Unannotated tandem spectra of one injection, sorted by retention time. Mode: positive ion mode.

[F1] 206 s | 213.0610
m/z, intensidade
91.052, 20
91.059, 31
107.052, 22
115.055, 21
128.062, 17
129.071, 20
142.077, 37
144.056, 24
151.059, 15
152.063, 100
153.071, 18
157.066, 49
165.072, 80
166.081, 33
167.086, 30
169.065, 29
170.072, 51
170.082, 18

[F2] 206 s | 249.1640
m/z, intensidade
69.045, 100
81.071, 10
87.046, 6
106.075, 7
114.092, 9
114.108, 6
119.074, 5
122.097, 10
151.040, 6
151.125, 98
162.130, 7
167.080, 10
167.092, 19
167.113, 24
167.121, 32
168.072, 9
182.161, 7
231.115, 10

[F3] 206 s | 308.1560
m/z, intensidade
83.087, 10
112.112, 100
131.049, 11
137.070, 12
147.051, 7
147.083, 7
150.089, 6
151.123, 12
151.134, 19
161.125, 8
164.107, 9
179.083, 6
190.129, 8
226.149, 8
227.118, 9
235.099, 6
266.163, 6
277.934, 7

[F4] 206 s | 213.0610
m/z, intensidade
91.054, 36
119.047, 18
128.066, 18
129.070, 19
141.072, 20
142.077, 33
144.056, 17
151.061, 17
152.063, 100
153.071, 15
157.065, 23
165.067, 32
165.077, 26
166.074, 31
167.084, 16
169.066, 32
170.074, 46
195.081, 14

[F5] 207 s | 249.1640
m/z, intensidade
69.045, 81
79.054, 11
81.069, 5
83.090, 4
91.059, 4
122.096, 13
130.071, 5
149.113, 5
151.036, 5
151.123, 100
151.133, 14
166.085, 8
167.088, 21
167.119, 54
168.121, 9
231.146, 5
233.103, 6
249.167, 5

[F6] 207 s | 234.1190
m/z, intensidade
107.049, 7
111.053, 2
144.077, 3
146.097, 100
147.102, 10
152.110, 2
164.078, 2
172.112, 2

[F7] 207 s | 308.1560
m/z, intensidade
83.090, 39
100.115, 18
112.110, 100
112.118, 86
131.061, 34
134.069, 18
137.078, 31
147.051, 19
151.074, 23
151.122, 59
151.131, 20
165.115, 18
176.003, 18
182.077, 19
202.166, 20
219.150, 22
223.145, 21
290.154, 19

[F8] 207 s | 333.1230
m/z, intensidade
151.124, 9
164.115, 9
170.100, 12
187.056, 9
216.106, 17
231.117, 12
233.129, 100
234.114, 54
234.141, 12
251.138, 85
251.150, 65
252.142, 19
261.131, 17
261.142, 18
275.113, 9
275.146, 9
289.118, 10
289.134, 22

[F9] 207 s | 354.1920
m/z, intensidade
112.111, 29
114.093, 71
120.077, 14
120.084, 27
128.050, 21
130.062, 10
131.047, 49
131.053, 30
146.058, 49
146.069, 12
222.130, 14
227.178, 12
251.136, 20
267.152, 15
279.182, 10
295.143, 12
309.198, 100
354.193, 10

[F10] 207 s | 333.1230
m/z, intensidade
112.114, 19
170.098, 21
187.057, 12
188.114, 10
232.137, 9
233.125, 60
233.136, 31
233.146, 11
234.113, 40
234.140, 12
235.110, 11
251.139, 100
261.134, 29
275.110, 14
275.149, 36
275.159, 13
287.151, 9
289.126, 24

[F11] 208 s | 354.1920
m/z, intensidade
91.053, 11
103.059, 13
112.111, 11
114.093, 100
120.076, 11
120.082, 36
121.083, 11
128.072, 12
131.052, 78
146.061, 95
146.075, 12
210.146, 10
222.129, 10
228.160, 9
250.120, 26
250.139, 12
309.198, 93
354.196, 11

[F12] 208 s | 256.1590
m/z, intensidade
67.056, 6
70.074, 4
91.053, 5
93.069, 5
95.086, 100
95.093, 35
96.090, 11
97.065, 8
107.049, 9
109.075, 5
112.115, 4
113.119, 6
119.050, 5
138.091, 20
138.100, 6
154.099, 6
169.071, 4
174.058, 59

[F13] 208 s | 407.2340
m/z, intensidade
112.115, 100
198.088, 45
219.153, 52
280.160, 71
347.225, 44
361.185, 60
363.159, 79
389.206, 46
390.246, 47

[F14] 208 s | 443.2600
m/z, intensidade
112.110, 22
114.094, 94
209.174, 19
210.150, 100
213.202, 24
227.174, 36
228.159, 49
228.173, 25
241.154, 29
244.209, 24
272.209, 16
299.202, 21
314.190, 21
316.229, 21
337.212, 18
394.181, 24
425.350, 19
426.263, 43

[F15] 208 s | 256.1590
m/z, intensidade
79.056, 5
83.085, 4
91.053, 8
93.071, 9
95.087, 100
96.086, 9
98.096, 6
107.051, 6
110.095, 5
112.112, 6
119.047, 6
119.056, 9
120.085, 6
138.090, 28
140.075, 6
157.022, 5
174.057, 68
175.059, 8

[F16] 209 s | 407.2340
m/z, intensidade
114.091, 66
209.149, 43
246.155, 41
259.146, 41
262.163, 65
281.149, 34
307.218, 37
361.184, 36
363.172, 100
372.194, 41
390.241, 36

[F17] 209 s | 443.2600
m/z, intensidade
112.121, 19
114.092, 68
114.106, 32
128.072, 22
200.101, 20
204.155, 18
210.149, 100
213.095, 60
227.173, 36
228.156, 58
242.145, 19
244.129, 19
244.209, 35
299.215, 22
337.212, 18
355.219, 21
382.197, 19
425.320, 18

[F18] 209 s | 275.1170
m/z, intensidade
83.094, 18
91.057, 55
114.087, 18
119.049, 100
119.090, 32
120.057, 33
147.057, 25
150.095, 55
151.097, 54
184.132, 29
187.129, 37
193.103, 34
194.065, 33
194.104, 22
194.139, 49
194.165, 18
201.108, 19
258.151, 27

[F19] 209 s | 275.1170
m/z, intensidade
91.054, 100
95.062, 27
98.105, 28
112.114, 28
119.049, 44
119.057, 71
151.091, 42
164.117, 32
171.100, 33
176.082, 28
176.110, 48
177.067, 27
184.132, 32
192.121, 31
193.056, 27
193.098, 36
194.122, 42
229.133, 44

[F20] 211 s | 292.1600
m/z, intensidade
107.047, 47
107.053, 100
114.091, 49
123.054, 18
132.085, 12
137.062, 14
148.119, 14
148.127, 12
162.129, 22
164.106, 48
165.085, 16
165.093, 33
177.104, 13
210.118, 17
211.070, 14
246.190, 29
263.211, 24
274.186, 25

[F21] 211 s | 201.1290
m/z, intensidade
67.058, 10
69.070, 35
77.038, 10
79.056, 50
81.070, 11
91.056, 16
91.063, 10
93.071, 100
95.085, 22
96.080, 11
97.066, 42
97.101, 18
97.112, 11
107.087, 14
114.128, 13
121.100, 25
121.109, 12
138.128, 20

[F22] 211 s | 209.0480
m/z, intensidade
55.055, 13
81.070, 16
83.086, 24
84.967, 12
85.051, 14
85.055, 18
91.054, 22
95.085, 10
104.055, 10
108.088, 10
109.073, 14
112.112, 96
119.058, 11
121.075, 9
122.094, 13
127.070, 28
127.076, 100
136.033, 12

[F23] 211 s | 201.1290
m/z, intensidade
69.068, 37
77.038, 10
79.055, 27
81.071, 18
86.063, 11
91.058, 11
93.070, 100
95.088, 16
97.069, 23
97.101, 22
111.053, 16
114.093, 11
115.056, 14
119.085, 10
121.102, 38
127.056, 11
146.097, 11
149.098, 16

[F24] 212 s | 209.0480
m/z, intensidade
70.064, 18
79.053, 12
83.087, 73
84.965, 22
85.052, 17
103.040, 11
105.071, 13
109.063, 12
109.078, 15
112.113, 100
127.073, 63
127.079, 46
131.075, 14
137.079, 21
152.065, 12
165.068, 12
167.076, 22
182.093, 11

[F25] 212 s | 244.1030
m/z, intensidade
91.054, 31
91.060, 11
119.049, 100
119.057, 28
129.072, 11
142.077, 11
152.069, 12
157.061, 12
157.070, 16
165.071, 32
166.080, 11
167.082, 15
167.089, 39
170.076, 29
185.099, 38
195.081, 21
198.066, 16
213.093, 65

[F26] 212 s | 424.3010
m/z, intensidade
98.033, 7
100.112, 22
112.115, 12
213.193, 13
230.220, 10
259.161, 13
294.209, 21
295.218, 11
307.103, 7
313.246, 7
323.235, 21
351.277, 13
352.262, 100
353.264, 17
394.230, 58
394.246, 26
395.237, 9
395.301, 8

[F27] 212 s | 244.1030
m/z, intensidade
91.055, 48
107.051, 12
119.049, 100
129.073, 11
142.078, 15
144.077, 9
152.065, 39
157.068, 35
157.101, 17
165.068, 16
167.086, 47
170.075, 36
171.085, 8
185.097, 45
195.081, 22
198.075, 10
213.092, 80
214.095, 11

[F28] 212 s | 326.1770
m/z, intensidade
96.081, 8
100.040, 9
100.076, 6
100.080, 6
105.070, 8
112.113, 16
114.090, 100
114.095, 60
126.095, 6
126.134, 8
136.080, 9
167.081, 10
187.121, 7
210.159, 10
213.159, 7
254.197, 9
255.099, 11
308.218, 7

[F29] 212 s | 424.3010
m/z, intensidade
100.113, 8
114.093, 21
139.055, 6
230.226, 15
252.143, 6
294.214, 7
302.224, 6
310.174, 6
323.227, 17
323.242, 22
336.172, 11
352.263, 52
353.262, 11
394.234, 100
395.231, 22
395.300, 6
407.311, 7
424.304, 12

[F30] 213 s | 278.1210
m/z, intensidade
60.048, 3
83.086, 9
112.113, 100
113.060, 6
113.114, 3
114.091, 6
114.098, 3
137.057, 3
138.055, 2
142.124, 4
160.061, 3
191.165, 2
192.149, 3
196.138, 2
201.047, 94
214.125, 3
219.157, 2
260.139, 10

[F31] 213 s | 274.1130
m/z, intensidade
91.054, 11
107.050, 16
119.050, 100
120.053, 5
137.060, 2
150.092, 31
151.099, 3
176.109, 3
192.106, 3
193.105, 3

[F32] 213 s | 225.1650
m/z, intensidade
79.055, 45
81.068, 30
81.074, 25
84.086, 12
91.058, 16
96.084, 20
98.096, 40
116.107, 100
125.109, 42
127.124, 32
127.133, 14
142.907, 13
143.081, 18
143.118, 43
143.128, 15
152.064, 15
166.024, 12
207.184, 21

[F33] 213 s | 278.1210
m/z, intensidade
96.087, 3
100.110, 3
107.055, 3
112.112, 95
113.061, 6
113.114, 8
114.093, 13
137.061, 9
141.117, 3
148.122, 3
150.095, 3
173.051, 4
178.063, 6
182.154, 4
196.132, 3
201.048, 100
260.142, 6
260.158, 4

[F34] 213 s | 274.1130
m/z, intensidade
91.053, 9
91.061, 7
107.049, 13
112.117, 2
119.051, 100
120.053, 8
126.975, 5
146.095, 2
150.092, 31
151.092, 3
176.109, 7
192.102, 6
193.127, 2
193.140, 3
225.089, 2
229.129, 3
230.082, 4

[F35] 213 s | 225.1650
m/z, intensidade
81.070, 44
83.087, 21
84.093, 17
96.072, 9
98.062, 11
98.095, 26
98.100, 10
116.108, 100
125.100, 13
125.108, 61
126.108, 10
127.086, 10
127.124, 32
143.115, 10
153.072, 14
191.128, 11
207.150, 12
207.188, 15

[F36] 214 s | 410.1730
m/z, intensidade
100.114, 32
112.115, 77
114.060, 38
173.099, 43
179.162, 35
223.108, 35
239.157, 32
259.122, 51
279.099, 61
279.112, 100
281.208, 44
282.213, 36
333.225, 41
392.166, 100
392.191, 81
393.166, 58
393.185, 89
394.267, 39

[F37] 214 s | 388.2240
m/z, intensidade
89.060, 83
90.064, 8
112.113, 10
114.093, 15
119.057, 8
133.085, 100
133.095, 26
177.128, 9
189.093, 8
209.133, 7
221.079, 7
244.162, 8
245.107, 7
268.221, 11
307.106, 12
316.208, 9
371.250, 9
388.218, 8

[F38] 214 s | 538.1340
m/z, intensidade
94.030, 14
122.024, 80
123.025, 4
123.032, 2
140.035, 100
141.037, 5
431.236, 2
482.347, 3

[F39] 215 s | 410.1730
m/z, intensidade
84.077, 45
112.116, 91
114.093, 94
144.111, 79
195.104, 44
197.149, 46
210.156, 71
270.129, 38
277.116, 37
289.161, 40
339.219, 42
339.233, 58
365.175, 39
370.095, 47
392.178, 53
392.193, 100
392.271, 43
393.167, 93

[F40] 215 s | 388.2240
m/z, intensidade
89.060, 100
112.110, 5
112.115, 6
114.093, 3
133.087, 68
134.099, 4
177.110, 11
177.119, 6
178.114, 3
196.144, 6
197.141, 5
231.124, 7
261.125, 3
272.030, 3
289.169, 3
300.229, 4
371.229, 5
388.224, 5

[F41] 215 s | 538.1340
m/z, intensidade
94.025, 4
94.031, 6
97.029, 3
122.023, 77
123.032, 3
140.034, 100
185.088, 4
213.087, 5
213.099, 6
214.103, 3
229.128, 5
250.079, 4
324.234, 3
368.710, 6
431.232, 4
491.269, 5
508.345, 4
521.264, 4

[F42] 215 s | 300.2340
m/z, intensidade
83.085, 3
93.070, 3
98.095, 2
100.112, 100
101.116, 2
112.111, 3
114.092, 5
117.140, 3
121.102, 8
138.127, 11
138.135, 5
139.110, 2
139.133, 2
142.124, 2
166.121, 16
166.130, 9
265.230, 17
266.234, 3

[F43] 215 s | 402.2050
m/z, intensidade
70.068, 18
89.062, 51
103.038, 51
103.042, 51
114.092, 42
115.006, 22
133.087, 23
133.093, 23
147.072, 15
154.145, 15
173.050, 100
179.125, 21
196.132, 14
229.076, 29
229.084, 14
231.091, 86
293.220, 21
402.209, 15

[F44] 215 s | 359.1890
m/z, intensidade
100.076, 81
101.062, 8
101.079, 7
108.047, 3
112.114, 6
114.091, 100
115.097, 5
118.086, 7
118.093, 5
196.137, 4
206.117, 6
213.156, 5
214.144, 73
215.146, 5
215.158, 3
228.158, 5
231.188, 3
261.165, 3

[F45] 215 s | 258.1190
m/z, intensidade
79.055, 7
91.054, 9
112.108, 8
112.114, 11
114.093, 100
119.050, 36
139.114, 14
152.063, 14
166.059, 10
167.087, 15
170.072, 10
171.087, 10
185.095, 9
185.107, 17
195.085, 11
213.093, 63
214.098, 9
214.144, 10

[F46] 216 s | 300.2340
m/z, intensidade
83.086, 5
93.070, 3
100.113, 100
101.116, 6
112.112, 5
113.119, 3
114.093, 4
117.138, 4
117.144, 3
121.103, 7
138.127, 18
139.112, 4
139.132, 2
156.144, 2
166.124, 32
219.154, 2
265.228, 20
283.244, 4

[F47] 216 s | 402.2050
m/z, intensidade
89.059, 25
89.065, 55
103.039, 87
112.112, 33
115.011, 47
126.127, 23
133.088, 42
173.045, 100
173.055, 58
185.051, 35
196.130, 35
229.074, 30
229.084, 50
231.085, 58
231.095, 67
261.245, 21
301.115, 27
366.719, 45

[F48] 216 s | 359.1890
m/z, intensidade
96.081, 3
100.077, 97
101.057, 6
101.064, 9
112.111, 5
114.091, 91
115.096, 8
118.082, 5
118.090, 4
172.114, 3
192.114, 3
196.135, 4
206.126, 4
214.145, 100
215.153, 12
223.155, 4
278.171, 5
342.172, 3

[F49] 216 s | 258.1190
m/z, intensidade
96.080, 7
98.102, 8
112.114, 12
114.092, 100
119.052, 49
120.049, 9
120.083, 8
135.091, 10
157.069, 16
167.087, 26
170.071, 10
171.080, 10
177.066, 12
185.095, 17
195.086, 8
213.091, 56
214.101, 15
214.145, 27

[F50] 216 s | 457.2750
m/z, intensidade
109.035, 7
128.070, 8
140.072, 8
178.093, 13
209.177, 8
210.150, 100
211.153, 19
227.175, 22
228.167, 8
244.196, 8
244.205, 18
313.234, 9
330.235, 9
337.216, 31
338.215, 10
428.225, 9
439.282, 7
440.305, 8

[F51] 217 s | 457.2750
m/z, intensidade
114.093, 33
115.088, 10
128.071, 16
182.118, 10
209.169, 18
210.148, 100
219.057, 20
227.182, 16
228.159, 40
244.212, 10
312.221, 27
326.192, 13
326.257, 21
326.285, 13
330.240, 19
337.213, 61
357.286, 10
368.261, 13

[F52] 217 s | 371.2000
m/z, intensidade
89.060, 14
89.066, 3
100.078, 3
100.112, 6
111.044, 7
112.075, 3
114.092, 41
128.071, 10
130.086, 3
133.087, 5
140.068, 4
182.154, 25
209.167, 5
210.149, 100
226.145, 11
227.177, 17
228.161, 16
337.211, 2

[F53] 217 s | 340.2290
m/z, intensidade
96.081, 21
97.072, 2
113.108, 16
113.116, 3
114.093, 52
115.096, 2
149.026, 2
208.180, 3
209.166, 100
210.169, 8
226.191, 6
226.202, 2
227.178, 29
228.159, 5
228.171, 4
228.184, 3
322.250, 37
323.251, 5

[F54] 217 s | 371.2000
m/z, intensidade
89.060, 8
100.077, 2
100.114, 8
111.044, 6
114.092, 24
128.070, 7
133.087, 3
140.072, 5
182.155, 25
209.167, 3
210.149, 100
226.146, 7
227.176, 12
228.161, 8
245.190, 5
337.220, 2

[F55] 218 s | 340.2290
m/z, intensidade
96.081, 15
112.112, 4
113.108, 16
114.091, 38
114.098, 13
115.094, 2
208.185, 3
209.165, 100
210.170, 11
226.185, 3
226.193, 5
227.177, 32
228.161, 7
322.249, 36
323.250, 5
323.265, 2

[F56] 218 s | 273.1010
m/z, intensidade
98.096, 35
107.051, 33
108.048, 29
112.112, 82
113.021, 37
114.095, 70
130.067, 31
145.088, 33
150.964, 29
153.066, 30
157.097, 60
169.105, 39
173.081, 43
191.072, 59
191.109, 34
192.101, 100
215.088, 99
225.090, 32

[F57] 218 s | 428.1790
m/z, intensidade
86.098, 4
104.109, 33
114.093, 2
125.001, 3
184.074, 100
185.076, 5
210.145, 2
228.161, 5
333.192, 2

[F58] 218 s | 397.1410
m/z, intensidade
96.049, 53
112.112, 95
114.090, 59
149.025, 91
183.069, 60
189.077, 100
219.089, 52
219.098, 52
226.076, 61
226.143, 52
279.107, 52
288.222, 60
337.275, 70
352.180, 61
354.163, 64
367.150, 67
367.166, 53
380.198, 53

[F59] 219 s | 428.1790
m/z, intensidade
86.098, 7
104.107, 23
104.113, 11
112.112, 3
114.094, 2
184.074, 100
185.077, 4
210.148, 3
228.162, 6
237.167, 2
245.141, 4
369.140, 2
410.192, 2
428.183, 3

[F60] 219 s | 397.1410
m/z, intensidade
112.111, 100
114.092, 65
125.077, 32
167.093, 45
182.121, 54
199.107, 34
204.107, 43
207.063, 39
216.170, 61
219.081, 68
222.137, 34
225.165, 40
241.187, 37
249.091, 65
269.197, 63
295.162, 42
303.176, 40
307.148, 33

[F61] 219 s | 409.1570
m/z, intensidade
112.109, 35
112.115, 95
155.084, 31
169.050, 30
197.050, 44
197.060, 33
216.065, 31
224.131, 28
257.126, 53
305.153, 32
311.188, 33
321.740, 28
351.193, 100
356.149, 28
364.143, 27
368.199, 59
380.210, 27
392.178, 50

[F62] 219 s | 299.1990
m/z, intensidade
79.060, 17
100.114, 11
112.112, 100
112.119, 38
113.112, 12
114.088, 39
114.097, 61
153.090, 12
154.127, 14
170.116, 18
172.134, 36
182.126, 11
200.082, 44
210.150, 10
218.082, 15
218.140, 16
226.138, 11
227.230, 10

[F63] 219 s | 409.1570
m/z, intensidade
70.070, 36
112.112, 88
112.122, 56
117.061, 52
144.069, 41
149.022, 44
179.127, 45
210.123, 52
213.100, 41
239.155, 51
242.092, 45
273.123, 34
286.068, 61
366.241, 54
368.145, 70
369.151, 48
379.229, 35
392.173, 100

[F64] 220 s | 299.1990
m/z, intensidade
91.054, 14
100.076, 16
109.106, 13
111.055, 14
111.084, 13
112.114, 100
114.088, 27
114.095, 77
114.103, 13
137.098, 13
141.114, 12
144.066, 13
152.107, 15
170.122, 41
170.152, 17
172.133, 43
200.084, 34
217.101, 24

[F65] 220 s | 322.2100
m/z, intensidade
91.061, 11
96.078, 25
96.084, 13
97.070, 14
112.114, 11
113.105, 36
114.092, 69
114.099, 28
137.067, 11
138.113, 12
149.033, 12
209.165, 100
210.172, 12
241.080, 11
246.199, 11
263.078, 11
304.210, 11
322.209, 14

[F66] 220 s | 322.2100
m/z, intensidade
96.085, 28
110.036, 24
110.104, 19
113.109, 45
114.090, 55
114.098, 17
148.113, 17
200.134, 16
209.165, 100
211.074, 23
226.190, 21
229.093, 17
240.074, 33
240.088, 23
242.061, 18
263.191, 19
293.189, 21
322.206, 78

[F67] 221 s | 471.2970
m/z, intensidade
96.083, 12
100.076, 33
114.092, 100
210.151, 14
214.146, 51
214.156, 11
224.129, 7
227.176, 90
228.162, 22
228.176, 8
231.173, 7
241.157, 21
244.205, 25
321.129, 8
322.253, 11
327.226, 16
340.267, 7
453.317, 9

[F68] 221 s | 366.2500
m/z, intensidade
83.086, 10
98.101, 5
100.113, 100
101.115, 7
114.091, 10
115.041, 4
126.091, 7
157.071, 5
165.132, 4
189.052, 4
224.134, 4
224.199, 7
238.143, 6
259.098, 4
266.189, 19
278.199, 5
285.137, 7
308.206, 5

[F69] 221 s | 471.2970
m/z, intensidade
100.077, 25
114.091, 100
196.140, 18
209.165, 10
210.156, 12
214.145, 54
224.131, 14
227.175, 93
228.161, 28
241.155, 22
242.139, 9
244.203, 26
323.211, 10
327.222, 14
327.235, 18
354.245, 15
453.311, 9
454.290, 12

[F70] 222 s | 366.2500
m/z, intensidade
83.087, 7
100.114, 100
112.113, 4
113.077, 4
114.096, 7
119.053, 4
128.112, 6
131.114, 5
166.133, 4
181.066, 5
190.129, 6
227.175, 4
266.179, 8
266.190, 6
291.170, 4
301.274, 5
321.271, 4
322.198, 7

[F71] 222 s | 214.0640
m/z, intensidade
92.056, 14
112.114, 15
116.060, 14
128.057, 15
129.069, 50
130.075, 15
142.077, 33
143.082, 30
145.062, 16
152.062, 22
153.067, 100
158.071, 25
166.074, 90
167.086, 20
168.088, 19
170.073, 42
171.084, 26
196.085, 16

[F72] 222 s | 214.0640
m/z, intensidade
83.080, 24
83.089, 26
92.061, 35
112.109, 55
112.116, 42
128.068, 24
129.067, 41
129.073, 21
143.083, 22
145.063, 40
152.068, 41
153.067, 100
157.068, 33
158.072, 32
166.073, 65
167.084, 55
170.069, 25
171.077, 53

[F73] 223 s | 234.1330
m/z, intensidade
93.049, 17
95.082, 13
106.068, 13
107.061, 16
114.093, 31
118.071, 18
120.994, 13
135.056, 100
145.089, 13
146.098, 20
147.097, 17
147.108, 23
152.110, 26
153.067, 71
170.068, 29
175.095, 16
195.034, 14
213.207, 16

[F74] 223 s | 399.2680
m/z, intensidade
100.113, 27
114.089, 100
114.097, 54
128.074, 13
142.119, 57
142.127, 42
159.153, 27
196.175, 21
206.118, 17
210.149, 21
228.160, 31
241.150, 16
241.162, 24
255.206, 59
255.220, 21
256.214, 22
268.215, 16
269.188, 24

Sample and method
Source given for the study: cover crops
Preparation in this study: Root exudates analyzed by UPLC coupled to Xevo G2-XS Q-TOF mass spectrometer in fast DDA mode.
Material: root exudate
Project: CoverCrop RootExudates LCMS/MS DDA
Accession: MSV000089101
